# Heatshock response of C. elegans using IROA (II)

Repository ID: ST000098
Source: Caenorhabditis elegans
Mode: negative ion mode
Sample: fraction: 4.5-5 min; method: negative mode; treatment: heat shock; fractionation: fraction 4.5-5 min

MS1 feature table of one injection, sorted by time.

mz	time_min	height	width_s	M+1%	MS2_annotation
112.9856	0.07	1.4e7	12	-
91.0039	0.27	8.0e6	8	-
91.0039	0.35	8.1e6	6	-
88.9882	0.39	1.7e6	13	-
91.0039	0.43	8.6e6	19	-
91.0039	0.51	7.7e6	6	-
91.0039	0.71	9.2e6	10	-
174.9555	0.73	3.6e7	7	4
158.9780	0.73	2.2e7	6	2
288.9355	0.73	8.7e6	5	13
304.9131	0.73	5.4e6	5	5
272.9580	0.73	3.8e6	5	-
130.9832	0.73	2.5e6	6	14
159.9788	0.73	2.5e6	6	14
146.9607	0.73	2.0e6	6	2
356.9227	0.73	1.3e6	5	-
372.9003	0.73	1.3e6	6	5
114.9889	0.73	9.9e5	9	-
136.8717	0.73	8.9e5	5	-
434.8703	0.73	8.5e5	5	-
178.9484	0.73	8.4e5	7	-
134.8748	0.73	7.1e5	5	-
91.0039	0.75	8.4e6	7	-
152.9781	0.75	3.8e6	6	2
226.9652	0.75	3.1e6	6	12
178.9772	0.75	1.8e6	6	-
206.9720	0.75	6.9e5	5	-
154.9737	0.77	6.2e6	8	2
294.9523	0.77	9.9e5	7	14
378.9170	0.79	9.8e5	5	-
394.8899	0.79	9.3e5	6	-
112.9856	0.81	7.0e7	5	2
248.9596	0.81	1.8e7	5	5
180.9726	0.81	1.3e7	7	3
316.9467	0.81	9.6e6	5	5
264.9334	0.81	7.8e6	5	-
332.9208	0.81	7.1e6	5	-
128.9592	0.81	6.9e6	5	-
400.9079	0.81	4.6e6	5	-
384.9341	0.81	3.9e6	5	-
468.8951	0.81	3.8e6	5	-
452.9213	0.81	2.1e6	5	-
196.9463	0.81	2.0e6	5	-
173.1038	0.84	5.6e6	3	-
154.0617	0.84	5.0e6	5	-
96.9700	0.84	5.0e6	3	-
104.0356	0.84	3.9e6	3	-
172.9573	0.84	3.8e6	3	-
179.1239	0.84	3.2e6	3	-
102.9571	0.84	3.1e6	3	-
160.0818	0.84	3.0e6	5	-
164.9564	0.84	2.7e6	5	-
174.1071	0.84	1.7e6	3	-
218.9626	0.84	1.6e6	3	-
222.0475	0.84	1.4e6	8	-
178.1206	0.84	1.2e6	3	-
155.0651	0.84	1.1e6	5	-
104.9540	0.84	1.1e6	3	-
159.0784	0.84	9.3e5	5	-
124.0070	0.86	1.3e7	6	8	C2H7NO3S [M-H]-
208.9339	0.86	9.2e6	3	-
210.9309	0.86	3.8e6	3	-
346.8775	0.86	1.9e6	4	-
181.9655	0.86	1.9e6	3	-
209.0804	0.86	1.8e6	3	-
286.9109	0.86	1.5e6	3	-
108.9019	0.86	9.7e5	3	-
140.0114	0.86	8.2e5	4	-
232.9238	0.86	7.2e5	4	-
197.8073	0.88	4.0e7	4	2
195.8104	0.88	3.3e7	4	-
160.8416	0.88	2.6e7	4	-
162.8386	0.88	2.5e7	4	-
132.8675	0.88	5.1e6	4	-
214.0479	0.88	5.0e6	4	25
134.8648	0.88	4.3e6	4	-
92.9283	0.88	4.3e6	4	-
201.8014	0.88	4.1e6	4	-
219.0645	0.88	3.8e6	4	-
154.9278	0.88	3.8e6	4	-
94.9254	0.88	3.1e6	4	-
132.9459	0.88	3.0e6	4	-
132.0299	0.88	2.5e6	4	-
145.0614	0.88	2.4e6	4	-
193.8149	0.88	1.8e6	4	-
218.0612	0.88	1.8e6	4	-
136.8627	0.88	1.4e6	5	-
154.8981	0.88	1.4e6	4	-
156.9248	0.88	1.3e6	4	-
82.9720	0.88	1.2e6	4	-
194.9459	0.88	1.2e6	4	-
134.9430	0.88	1.0e6	4	-
156.8950	0.88	8.3e5	3	-
348.8744	0.88	8.1e5	4	-
168.0426	0.88	8.0e5	4	-
196.8107	0.88	7.2e5	4	-
146.0648	0.88	7.0e5	3	-
259.0215	0.90	2.0e7	6	29
265.0416	0.90	1.3e7	6	-
215.0321	0.90	1.1e7	6	22
264.0382	0.90	8.9e6	6	-
221.0521	0.90	5.0e6	5	-
96.9605	0.90	4.4e6	9	-
220.0487	0.90	3.8e6	5	-
263.0348	0.90	3.7e6	6	-
171.0059	0.90	2.6e6	5	14	C3H8O6P-
262.0315	0.90	2.4e6	6	-
292.0712	0.90	2.1e6	3	-
223.0497	0.90	1.7e6	4	-
174.0159	0.90	1.2e6	5	-
316.9799	0.90	1.1e6	4	34
218.0420	0.90	1.1e6	4	-
300.0979	0.90	1.0e6	3	-
78.9590	0.90	9.1e5	5	-
164.9267	0.90	9.0e5	16	-
299.0945	0.90	8.5e5	3	-
205.8389	0.90	8.1e5	4	-
207.8360	0.90	7.2e5	4	-
110.9853	0.92	3.1e6	5	-
219.0452	0.92	2.0e6	5	-
119.9466	0.92	1.9e6	7	-
118.0508	0.92	1.7e6	6	16
217.0475	0.92	1.1e6	5	-
248.0710	0.92	8.8e5	5	-
242.0792	0.92	8.3e5	5	-
195.0504	0.92	7.8e5	5	-
121.9437	0.92	7.0e5	5	-
204.0037	0.92	7.0e5	3	-
146.0455	0.94	1.5e7	6	-
146.9655	0.94	9.0e6	6	-
151.0621	0.94	7.0e6	6	-
150.0588	0.94	3.8e6	6	-
187.8604	0.94	3.8e6	5	-
147.0488	0.94	3.8e6	6	-
179.0556	0.94	3.3e6	6	22
189.8575	0.94	2.6e6	6	-
149.0554	0.94	1.9e6	5	-
242.0510	0.94	1.7e6	5	25
225.0608	0.94	1.7e6	6	27
302.1002	0.94	1.6e6	5	-	C9H21NO8P-
185.0756	0.94	1.4e6	5	-
181.0712	0.94	1.1e6	6	-
148.0522	0.94	1.1e6	5	-
184.0723	0.94	9.7e5	6	-
310.1268	0.94	8.1e5	6	-
231.0809	0.94	7.4e5	5	-
319.0900	0.94	7.1e5	3	-
129.9754	0.96	1.5e6	5	-
191.9457	0.96	1.3e6	5	-
109.0085	0.96	7.7e5	5	-
153.0150	0.96	7.2e5	5	-
164.9564	0.97	7.9e5	19	-
157.0362	0.99	1.3e7	5	16
161.0496	0.99	1.3e7	5	-
162.0558	0.99	4.0e6	5	-
158.0423	0.99	3.4e6	5	16
160.0462	0.99	2.7e6	5	-
154.9737	0.99	2.7e6	43	2
135.0295	0.99	1.6e6	5	17
128.9746	0.99	1.1e6	17	-
225.0234	0.99	1.0e6	3	-
229.0365	0.99	9.5e5	3	-
126.9047	0.99	7.0e5	8	-
185.0214	1.01	1.1e6	6	19
188.0315	1.01	8.9e5	5	-
387.1134	1.03	1.5e7	6	-
398.1498	1.03	9.9e6	6	-
388.1168	1.03	8.3e6	6	32
397.1465	1.03	8.1e6	6	-
399.1531	1.03	6.6e6	6	5
396.1432	1.03	5.9e6	6	-
395.1399	1.03	3.7e6	6	-
455.1003	1.03	2.0e6	6	-
394.1365	1.03	1.9e6	6	-
110.9757	1.03	1.8e6	6	-
466.1370	1.03	1.3e6	6	-
456.1037	1.03	1.2e6	6	29
465.1335	1.03	1.1e6	6	-
377.0845	1.03	1.0e6	6	-
393.1334	1.03	9.8e5	6	-
467.1403	1.03	8.9e5	6	-
464.1299	1.03	8.9e5	6	-
404.1031	1.03	7.1e5	5	-
343.9936	1.05	2.2e6	6	11
91.0039	1.07	8.5e6	16	-
105.0194	1.07	7.4e5	5	12
166.0810	1.09	3.9e6	5	-
160.0610	1.09	3.8e6	5	-
165.0777	1.09	1.4e6	4	-
161.0643	1.09	1.1e6	4	16
189.0875	1.11	2.3e6	5	-
196.1109	1.11	1.3e6	5	-
190.0908	1.11	8.6e5	5	-
195.1075	1.11	7.8e5	5	-
91.0039	1.15	7.1e6	5	-
155.8737	1.15	9.6e5	4	-
132.8675	1.17	1.0e6	15	-
134.8647	1.17	7.5e5	12	-
87.0089	1.19	1.4e6	4	-
199.0006	1.19	1.1e6	6	23
